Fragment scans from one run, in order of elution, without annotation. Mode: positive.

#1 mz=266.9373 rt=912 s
194.1338 100
203.1391 87
185.1285 27
220.9061 15
226.1551 11
212.1441 11
202.8955 10
243.9221 4
116.9681 4
184.8850 4

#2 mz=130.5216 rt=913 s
85.0074 100
126.9720 53
108.0232 44
76.0021 20
72.0814 16
87.0047 15
97.0155 14
82.0532 10
128.9513 10
77.9994 10
67.9354 8
66.9970 7
113.9641 7
110.0206 6

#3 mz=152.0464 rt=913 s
88.0048 100
111.0205 63
78.9995 24
115.9643 14
97.0100 11
138.9800 9
133.9747 9
100.0143 7
69.9942 4
91.0090 3

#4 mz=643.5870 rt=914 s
171.0139 100
153.0033 49
643.5873 37
391.3059 37
155.0190 21
137.0083 18
194.0298 9
105.8993 7
221.2317 7
389.2900 6
415.2361 6
295.7524 6
81.9386 5
242.9623 5

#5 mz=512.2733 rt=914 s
194.9407 100
217.9565 94
212.9511 28
235.9673 13
166.9458 13
258.9833 11
176.9302 8
234.0005 6
89.0602 5
415.1960 5
433.2061 5
100.8631 5
222.8043 5
261.8729 4

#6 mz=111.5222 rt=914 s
88.0048 100
89.0025 67
78.9995 40
79.9972 23
97.0098 12
98.0078 9
70.0656 5
91.0066 4

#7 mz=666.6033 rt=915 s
171.0139 100
153.0035 43
391.3058 30
643.5875 25
155.0191 20
137.0085 20
194.0301 7
121.0138 5
389.2895 4
414.3222 4

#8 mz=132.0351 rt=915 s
88.0048 100
89.0025 62
78.9996 23
115.9644 17
79.9972 12
117.9598 12
97.0101 11
98.0075 9
111.0207 7
100.0143 6
112.0182 4
116.9721 4
118.9678 3
91.0092 3

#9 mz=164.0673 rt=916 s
100.0248 100
82.0143 52
118.0352 24
123.0406 19
146.0631 10
141.0509 8
113.9640 6
140.9725 6

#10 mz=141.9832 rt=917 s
118.9676 100
141.9832 19
59.9309 11
100.9572 9

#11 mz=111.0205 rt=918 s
88.0048 100
78.9995 46
97.0100 10
78.9308 3
104.0978 3

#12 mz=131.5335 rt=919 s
88.0048 100
78.9995 45
115.9644 22
97.0099 11
111.0205 10
116.9721 5
106.0485 3
82.9351 3
107.0339 3

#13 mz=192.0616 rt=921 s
128.0194 100
110.0090 30
96.9956 24
151.0352 20
72.0450 12
150.0217 11
78.9851 11
146.0298 10
169.0347 8
123.9646 8
100.0248 8
168.9982 7
82.0143 6
151.0242 5

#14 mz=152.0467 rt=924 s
88.0048 100
111.0205 65
78.9995 21
115.9643 14
97.0100 13
138.9800 9
133.9747 8
100.0143 7
91.0090 4
69.9941 3

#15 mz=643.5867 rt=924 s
171.0139 100
153.0035 51
643.5853 40
391.3048 27
155.0190 24
137.0086 22
194.0300 11
121.0139 10
367.3841 6
470.2145 6
433.6570 5
89.0291 5

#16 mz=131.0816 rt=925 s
88.0047 100
78.9995 31
115.9643 14
97.0100 8
111.0205 5
116.9720 5

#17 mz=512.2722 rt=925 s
217.9564 100
194.9407 89
212.9513 29
235.9671 18
258.9826 12
166.9454 10
219.9849 8
176.9297 7
220.8062 6
415.1959 6
366.0479 5
112.9419 5
370.7821 5
127.9776 5

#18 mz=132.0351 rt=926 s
88.0048 100
89.0025 65
78.9995 29
79.9972 29
115.9644 23
117.9598 11
97.0101 10
98.0077 8
111.0206 6
100.0144 5
112.0182 5
91.0092 4
70.9920 3

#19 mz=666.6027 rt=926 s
171.0139 100
153.0034 44
391.3057 30
643.5872 26
155.0191 22
137.0085 20
194.0301 7
121.0138 5
178.0349 4
414.3214 4
389.2924 3
407.3006 3

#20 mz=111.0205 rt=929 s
88.0047 100
78.9995 58
97.0101 8
83.9971 5

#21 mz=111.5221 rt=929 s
88.0048 100
89.0025 80
78.9996 44
79.9973 25
70.0658 15
98.0077 8
97.0098 8

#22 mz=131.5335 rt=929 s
88.0048 100
78.9995 33
115.9643 17
97.0100 9
111.0208 4
116.9720 4

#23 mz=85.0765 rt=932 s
85.0766 100
68.0501 16
58.0658 11
58.0294 5
56.0500 2

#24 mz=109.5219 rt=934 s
77.9993 100
87.0046 67

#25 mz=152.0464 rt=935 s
88.0048 100
111.0206 62
78.9995 24
115.9643 14
97.0100 11
138.9801 10
133.9747 9
100.0143 7
69.9942 5
91.0091 3

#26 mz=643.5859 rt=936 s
171.0139 100
153.0034 44
391.3064 35
643.5873 34
155.0188 22
137.0084 20
260.1922 5
444.2014 5
187.8294 4
370.8288 4
215.9818 4
226.0650 4
121.8748 4
61.0160 4

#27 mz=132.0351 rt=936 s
88.0048 100
89.0025 67
78.9995 29
79.9972 18
115.9643 15
111.0207 12
117.9598 11
97.0100 10
98.0076 6
100.0144 6
112.0185 5
91.0092 4

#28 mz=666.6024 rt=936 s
171.0139 100
153.0034 42
391.3056 32
643.5871 26
137.0085 21
155.0190 21
194.0301 7
121.0137 7
414.3222 4
389.2898 4
178.0347 3

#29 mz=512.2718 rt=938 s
194.9406 100
217.9568 86
212.9514 32
216.0851 19
258.9830 17
235.9667 14
166.9453 9
388.4290 7
176.9301 7
216.0728 7
235.1481 6
484.0541 6
150.1353 6
250.2998 6

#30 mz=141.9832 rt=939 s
118.9676 100
141.9833 17
100.9571 13
59.9309 13
128.9636 3

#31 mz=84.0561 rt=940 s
56.0502 100
84.0561 85
57.0535 61
54.0083 3
68.0026 3

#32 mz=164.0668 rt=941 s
100.0248 100
82.0144 51
118.0352 22
123.0405 22
146.0634 18
141.0509 9
140.9723 8
113.9639 7
96.9956 3

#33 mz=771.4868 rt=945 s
184.0734 100
771.4865 56
185.0769 13
86.0970 7
124.9999 5
630.5521 5

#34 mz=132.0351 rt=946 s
88.0048 100
89.0025 61
78.9995 23
115.9644 22
79.9973 18
97.0100 13
111.0206 9
117.9598 9
98.0077 7
100.0143 6
116.9722 6
112.0184 4
91.0091 4

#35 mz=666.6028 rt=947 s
171.0139 100
153.0034 45
391.3059 31
643.5873 27
155.0191 24
137.0085 20
194.0300 8
121.0138 5
178.0349 4
389.2902 4
414.3215 4
407.3009 3

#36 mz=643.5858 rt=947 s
171.0140 100
153.0035 42
643.5865 33
391.3062 31
137.0086 17
155.0191 16
194.0296 9
121.0134 5
414.3188 4
328.2879 4
407.2992 4
167.0586 3
217.2604 3
54.9057 3

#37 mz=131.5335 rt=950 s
88.0048 100
78.9995 31
115.9644 18
97.0100 8
111.0203 6
116.9720 5
100.0145 3

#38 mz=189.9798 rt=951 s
167.0555 100
149.0451 43
121.9665 30
149.0233 18
169.0346 17
151.0241 10
144.9823 10
103.9561 6
173.0821 6
149.0819 6
113.9639 4
179.8434 3

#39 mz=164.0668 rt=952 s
100.0248 100
82.0143 46
118.0351 28
123.0406 28
146.0632 18
113.9639 12
141.0513 10
140.9722 9
117.8439 4
125.9728 4
113.8531 4
54.0218 3
65.0636 3

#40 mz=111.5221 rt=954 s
88.0048 100
89.0025 74
78.9995 35
79.9973 28
70.0657 14
97.0099 6
98.0077 4
62.0163 4
68.0502 3

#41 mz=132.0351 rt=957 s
88.0048 100
89.0025 66
78.9995 26
115.9644 21
79.9973 17
111.0205 12
117.9598 11
97.0100 11
98.0077 9
100.0143 8
116.9722 6
112.0183 4

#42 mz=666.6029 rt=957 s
171.0139 100
153.0034 44
391.3057 34
643.5874 29
155.0190 24
137.0085 21
194.0300 7
121.0137 5
414.3214 4
389.2900 4
178.0350 4

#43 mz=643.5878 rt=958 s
171.0140 100
153.0036 46
391.3058 42
643.5865 31
155.0192 24
137.0085 18
194.0299 15
414.3194 6
389.2893 5
282.2820 4
370.8319 4
239.0818 4
86.9295 3
428.9307 3

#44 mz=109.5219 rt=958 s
77.9994 100
87.0046 69

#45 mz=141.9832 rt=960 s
118.9676 100
141.9833 16
100.9572 13
59.9310 9
100.0874 6
125.1079 4
128.9635 4

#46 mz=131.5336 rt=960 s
88.0048 100
78.9996 32
115.9644 19
111.0206 9
97.0098 7
116.9722 5

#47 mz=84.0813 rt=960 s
56.0502 100
57.0535 87
84.0813 18
67.0295 5
53.9238 4

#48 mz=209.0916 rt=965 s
193.0721 100
72.0450 62
174.0761 45
174.0747 44
121.0470 26
120.0479 23
73.0484 22
192.0869 18
146.0296 16
139.0575 15
117.9595 14
121.0513 10
138.0580 9
192.0685 9

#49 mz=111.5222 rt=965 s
88.0048 100
89.0025 70
78.9996 29
79.9973 22
70.0657 18
97.0100 11
100.0115 5
91.0063 4

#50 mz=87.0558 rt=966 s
70.0658 100
87.0559 19
59.0610 7

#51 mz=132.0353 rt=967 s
88.0048 100
89.0025 63
78.9996 22
79.9972 18
115.9643 14
97.0100 9
111.0206 9
98.0077 8
117.9597 8
112.0183 6
116.9722 6
100.0143 5
91.0091 4

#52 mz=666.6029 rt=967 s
171.0140 100
153.0035 42
391.3058 36
643.5876 29
155.0191 23
137.0086 20
194.0301 8
414.3221 5
121.0138 5
389.2899 4
178.0349 4

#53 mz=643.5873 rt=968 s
171.0140 100
153.0036 36
391.3062 29
155.0190 22
643.5865 21
137.0087 16
194.0298 7
414.3206 4
331.0397 4
178.0356 3
435.0088 3

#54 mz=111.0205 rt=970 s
88.0048 100
78.9995 36
70.0657 19
97.0101 8
58.9779 4
50.0699 4

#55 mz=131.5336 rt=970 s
88.0048 100
78.9995 25
115.9642 15
97.0099 8
116.9723 4
111.0206 4
98.1256 3
56.0139 3
100.0143 3

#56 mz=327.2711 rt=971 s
327.2709 100
95.0164 92
77.0060 63
118.0321 20
234.9000 12
262.8941 11
309.2612 9
263.8899 8
145.0677 8
117.0369 7
261.8944 7
217.9980 6
283.7189 6
120.0368 5

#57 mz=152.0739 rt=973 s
88.0048 100
111.0206 68
78.9995 22
115.9643 14
97.0100 13
138.9800 10
133.9748 9
100.0143 9
91.0091 4
69.9941 4
116.9722 3

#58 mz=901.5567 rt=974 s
625.2658 100
593.2397 69
607.2546 33
537.2504 32
565.2444 28
597.2719 27
600.5032 19
547.2338 16
519.2386 14
624.2531 14
886.5545 13
606.2454 9
870.5628 9
477.2283 8

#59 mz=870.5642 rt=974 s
870.5652 100
533.2551 52
531.2391 51
592.2681 51
459.2180 45
519.2394 42
591.2610 27
460.2263 18
520.2468 16
548.2787 11
492.2528 10
461.2335 7
532.2457 6
505.2211 6

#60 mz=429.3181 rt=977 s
429.3185 100
414.1472 3
169.0347 3
169.0522 2
401.1764 2
151.0245 1
406.3237 1
165.0909 1
328.3676 1
309.1737 1
196.8179 1
78.9122 1
63.0357 1

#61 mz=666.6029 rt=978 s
171.0139 100
153.0034 45
391.3058 32
643.5873 25
155.0191 23
137.0085 21
194.0300 8
121.0138 6
414.3214 4
178.0349 4
389.2899 4

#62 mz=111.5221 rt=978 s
88.0048 100
89.0025 74
78.9995 34
70.0658 27
79.9973 27
91.0063 6
97.0100 5
85.0767 4
98.0074 4
91.8884 3
75.9125 3

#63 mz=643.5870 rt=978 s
171.0140 100
153.0034 35
391.3061 32
643.5867 31
155.0190 22
137.0086 16
194.0300 10
389.2896 5
625.5790 5
178.0348 4

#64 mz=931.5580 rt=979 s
625.2656 100
593.2389 63
903.5616 34
597.2716 33
565.2422 21
537.2498 17
607.2548 14
885.5491 13
547.2316 12
653.2590 11
606.2467 10
575.2268 9
267.1485 9
549.2482 6

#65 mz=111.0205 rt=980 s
88.0048 100
78.9995 50
70.0658 15
77.9994 11
97.0099 10
87.0046 7
69.9943 5
78.9785 3
63.9453 3

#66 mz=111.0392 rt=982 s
88.0048 100
78.9995 17
70.0658 15
97.0100 14
87.0046 4
77.9994 4

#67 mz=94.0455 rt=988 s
71.0297 100
62.0245 47
94.0457 5
80.0350 3
82.0144 3

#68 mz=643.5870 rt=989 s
171.0139 100
153.0034 44
643.5870 35
391.3058 31
155.0190 24
137.0086 15
194.0301 10
414.3223 6
178.0351 5
389.2906 5
625.5800 4
586.3563 3

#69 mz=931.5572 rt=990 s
625.2652 100
593.2391 72
903.5625 43
597.2701 35
565.2446 26
537.2487 20
547.2349 17
607.2551 12
885.5482 11
621.2314 10
575.2277 8
606.2453 8
488.1811 8
267.1487 7

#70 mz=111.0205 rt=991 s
88.0048 100
78.9996 42
70.0659 13
97.0098 5
82.8991 4

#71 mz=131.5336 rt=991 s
88.0048 100
78.9996 32
115.9645 16
111.0205 8
97.0099 7
116.9721 4

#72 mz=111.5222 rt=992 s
88.0048 100
89.0025 43
70.0658 39
78.9996 25
79.9972 16
97.0100 9
98.0077 9
91.0063 6

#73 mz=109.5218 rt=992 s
77.9994 100
87.0046 88
69.0454 5
68.0501 5
77.0016 4
65.9930 4
72.9378 3
68.9941 3

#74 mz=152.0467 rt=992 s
88.0048 100
111.0205 71
78.9995 25
115.9643 14
97.0100 12
138.9800 10
100.0143 10
133.9747 8
91.0090 4
69.9941 4
116.9721 3

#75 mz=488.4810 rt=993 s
488.4825 100
216.9109 3
473.2334 2
473.1973 2
460.2254 1
50.9493 1
323.2891 1
55.9984 1
139.0706 1
57.9229 1

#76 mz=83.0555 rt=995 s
56.0501 100
57.0535 95
67.0296 4
68.0323 3

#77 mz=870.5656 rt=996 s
870.5651 100
533.2549 60
592.2679 58
459.2179 57
531.2392 56
519.2391 52
591.2603 31
460.2259 24
520.2471 18
548.2786 13
492.2515 11
532.2455 8
577.2449 8
505.2236 7

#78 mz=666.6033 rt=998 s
171.0139 100
153.0034 40
391.3057 32
643.5875 27
155.0191 23
137.0085 15
194.0300 9
414.3217 5
178.0349 4
389.2901 4

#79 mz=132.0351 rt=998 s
88.0048 100
89.0025 78
78.9996 24
115.9644 17
79.9973 17
97.0100 12
117.9598 11
111.0207 9
116.9721 7
98.0079 7
100.0144 7
112.0184 6
100.0107 3

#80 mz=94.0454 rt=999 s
71.0298 100
62.0244 48
80.0349 8
94.0455 6
82.0145 5

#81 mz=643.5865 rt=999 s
171.0139 100
153.0034 41
643.5875 33
391.3061 26
155.0191 21
137.0086 18
194.0300 8
178.0348 4
389.2903 4
414.3208 4
121.0136 4

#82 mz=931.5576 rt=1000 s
625.2656 100
593.2394 61
903.5629 39
597.2710 27
565.2452 19
537.2498 17
547.2354 13
885.5527 10
607.2559 10
653.2596 8
575.2293 8
621.2336 8
267.1492 7
582.2452 7

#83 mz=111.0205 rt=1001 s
88.0047 100
78.9995 42
70.0657 29
97.0100 12
52.9263 4

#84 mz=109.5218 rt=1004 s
77.9994 100
87.0046 62
69.0454 5

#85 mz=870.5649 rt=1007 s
870.5649 100
531.2392 53
533.2548 50
592.2677 50
459.2179 47
519.2392 43
591.2601 27
460.2258 18
520.2466 17
492.2521 10
548.2781 10
577.2453 7
505.2225 7
560.2414 6

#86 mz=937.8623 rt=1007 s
937.8615 100
229.0014 85
214.9857 40
213.0064 33
197.0116 22
210.9908 19
194.9959 16
198.9908 15
196.9752 10
230.9806 6
435.2775 6
179.0010 6
252.0173 6
247.0120 6

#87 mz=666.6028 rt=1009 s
171.0139 100
153.0034 41
391.3057 31
643.5872 27
155.0191 23
137.0085 14
194.0300 9
414.3214 4
178.0350 4
389.2896 4

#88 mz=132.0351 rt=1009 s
88.0048 100
89.0025 65
78.9996 27
115.9644 16
112.0183 13
79.9971 13
117.9597 10
116.9722 8
97.0099 8
111.0205 7
98.0078 7
100.0144 6
70.9919 3

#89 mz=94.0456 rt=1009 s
71.0297 100
62.0245 35
85.9390 6
63.9184 6
89.9731 6

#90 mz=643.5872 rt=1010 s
171.0139 100
153.0034 48
643.5871 37
391.3055 35
155.0192 24
137.0085 16
194.0300 10
121.0139 8
389.2897 6
625.5778 4
414.3214 4
178.0352 4
407.3004 3

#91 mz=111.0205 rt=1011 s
88.0048 100
78.9996 35
70.0658 22
87.0045 9
97.0100 7
77.9995 6
50.0057 5
95.8800 5

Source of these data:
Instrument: Q Exactive
Sample: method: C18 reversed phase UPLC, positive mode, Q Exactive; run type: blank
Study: Massive Cotton pos gutcontent faeces
